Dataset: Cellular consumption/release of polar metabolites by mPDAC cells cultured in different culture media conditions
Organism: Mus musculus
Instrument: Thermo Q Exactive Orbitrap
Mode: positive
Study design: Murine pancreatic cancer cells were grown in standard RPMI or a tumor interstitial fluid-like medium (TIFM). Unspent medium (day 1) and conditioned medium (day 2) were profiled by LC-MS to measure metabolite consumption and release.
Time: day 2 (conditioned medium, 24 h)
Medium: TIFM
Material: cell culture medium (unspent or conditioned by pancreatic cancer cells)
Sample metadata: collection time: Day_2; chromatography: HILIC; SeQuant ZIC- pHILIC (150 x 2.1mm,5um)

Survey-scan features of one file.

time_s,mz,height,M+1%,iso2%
292,141.079,1.8e7,-,-
300,181.109,9.7e5,-,-
306,114.066,4.0e8,4,-
306,117.085,7.5e7,-,-
306,115.064,3.9e6,6,4
309,227.126,7.2e7,7,-
309,230.145,2.0e7,8,-
309,115.070,2.0e7,2,2
309,114.063,2.8e6,-,-
309,114.062,2.8e6,-,-
309,88.076,1.6e6,-,-
309,228.123,1.5e6,-,-
309,136.049,1.5e6,-,-
309,333.177,1.2e6,18,-
309,86.071,1.2e6,-,-
310,114.071,3.9e6,5,20
310,229.149,3.3e6,-,-
310,118.089,2.4e6,-,-
310,114.061,1.7e6,-,-
310,149.102,1.6e6,-,-
310,233.163,1.6e6,-,-
310,114.054,1.4e6,-,-
311,220.119,2.2e7,9,1
315,114.063,1.2e6,-,-
324,166.093,1.0e6,-,-
327,120.081,1.6e7,8,-
328,166.087,1.8e8,10,-
328,207.113,3.2e6,14,-
329,212.096,2.3e7,7,4
329,175.117,2.1e6,-,-
329,194.085,1.3e6,-,-
330,166.081,1.3e6,-,-
334,182.103,1.9e6,-,-
336,117.085,1.7e6,-,-
340,104.071,7.8e6,-,-
343,302.125,4.3e6,14,-
343,150.086,2.0e6,-,-
345,142.063,1.1e7,-,-
345,144.066,1.9e6,7,-
347,137.040,2.8e6,-,-
